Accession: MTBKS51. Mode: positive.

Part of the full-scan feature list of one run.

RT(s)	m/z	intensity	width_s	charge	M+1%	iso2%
1016	603.533	1.1e2	4	-	-	-
1016	507.454	9.7e1	8	-	-	-
1016	850.267	9.6e1	7	-	-	-
1016	607.602	7.1e1	7	-	-	-
1016	497.383	5.3e1	4	-	-	-
1016	377.304	5.0e1	9	-	-	-
1016	751.525	4.9e1	4	-	-	-
1016	215.124	4.5e1	8	-	-	-
1016	336.296	4.5e1	8	-	-	-
1016	706.713	3.8e1	3	-	-	-
1016	670.579	9.9e1	5	-	-	-
1016	595.505	7.9e1	5	-	-	-
1016	408.362	7.7e1	12	-	-	-
1016	663.477	6.8e1	5	-	-	-
1016	417.311	6.7e1	8	-	-	-
1016	488.403	6.2e1	3	-	-	-
1016	742.610	6.0e1	2	-	-	-
1017	557.462	1.2e2	15	-	-	-
1017	465.408	1.1e2	12	-	-	-
1017	585.497	1.0e2	9	-	-	-
1017	550.187	9.5e1	5	-	-	-
1017	583.487	6.7e1	4	-	-	-
1017	593.586	6.5e1	5	-	-	-
1017	552.183	3.8e1	4	-	-	-
1017	622.618	1.1e2	4	-	-	-
1017	443.338	8.6e1	9	-	-	-
1017	453.405	8.0e1	9	-	-	-
1017	519.140	6.5e1	4	-	-	-
1017	551.185	5.8e1	3	-	-	-
1017	433.352	5.2e1	6	-	-	-
1017	635.534	4.9e1	4	-	-	-
1017	790.608	4.9e1	7	-	-	-
1017	557.102	4.8e1	3	-	-	-
1018	449.378	9.7e1	7	-	-	-
1018	499.406	9.5e1	5	-	-	-
1018	217.105	7.7e1	14	-	-	-
1018	476.405	7.5e1	6	-	-	-
1018	540.552	7.0e1	3	-	-	-
1018	697.580	5.6e1	4	-	-	-
1018	579.458	5.2e1	5	-	-	-
1018	717.574	4.5e1	5	-	-	-
1018	383.324	4.5e1	4	-	-	-
1018	760.593	4.4e1	14	-	-	-
1018	532.469	9.6e1	7	-	-	-
1018	495.453	8.9e1	7	-	-	-
1018	545.473	8.7e1	16	-	-	-
1018	669.538	5.4e1	5	-	-	-
1018	727.612	5.2e1	3	-	-	-
1018	635.632	5.1e1	6	-	-	-
1019	568.578	9.8e1	11	-	-	-
1019	399.313	7.6e1	6	-	-	-
1019	553.556	6.1e1	6	-	-	-
1019	725.596	4.7e1	4	-	-	-
1019	359.235	4.0e1	5	-	-	-
1019	549.502	1.1e2	8	-	-	-
1019	789.470	9.6e1	4	-	-	-
1019	462.400	7.1e1	25	-	-	-
1019	595.488	6.5e1	4	-	-	-
1019	832.249	6.4e1	22	1	83	87
1019	770.509	5.9e1	2	-	-	-
1019	368.308	5.4e1	7	-	-	-
1019	358.263	3.6e1	3	-	-	-
1020	441.361	1.1e2	3	-	-	-
1020	565.542	1.0e2	3	-	-	-
1020	585.491	1.0e2	9	-	-	-
1020	544.470	7.9e1	9	-	-	-
1020	397.339	5.5e1	9	-	-	-
1020	444.342	4.1e1	7	-	-	-
1020	648.636	9.9e1	7	-	-	-
1020	644.609	8.9e1	5	-	-	-
1020	672.542	8.0e1	4	-	-	-
1020	405.316	6.8e1	8	-	-	-
1020	699.573	6.7e1	5	-	-	-
1020	747.554	4.7e1	3	-	-	-
1021	461.384	1.1e2	9	-	-	-
1021	455.387	9.9e1	10	-	-	-
1021	381.327	7.3e1	6	-	-	-
1021	457.349	5.6e1	4	-	-	-
1021	472.376	5.2e1	9	-	-	-
1021	795.571	4.5e1	3	-	-	-
1021	349.296	4.2e1	5	-	-	-
1021	750.546	3.4e1	4	-	-	-
1021	508.478	1.2e2	23	-	-	-
1021	479.418	1.1e2	9	-	-	-
1021	716.235	6.8e1	3	-	-	-
1021	705.217	5.5e1	3	-	-	-
1022	493.437	1.1e2	5	-	-	-
1022	626.542	9.6e1	9	-	-	-
1022	392.300	8.2e1	11	-	-	-
1022	575.528	7.0e1	5	-	-	-
1022	497.482	6.0e1	11	-	-	-
1022	433.356	5.8e1	8	-	-	-
1022	389.285	4.1e1	3	-	-	-
1022	630.591	9.5e1	3	-	-	-
1022	670.578	9.4e1	7	-	-	-
1022	273.167	8.5e1	4	-	-	-
1022	742.608	5.3e1	5	-	-	-
1022	467.349	4.9e1	8	-	-	-
1022	412.385	4.3e1	6	-	-	-
1023	487.388	1.2e2	4	-	-	-
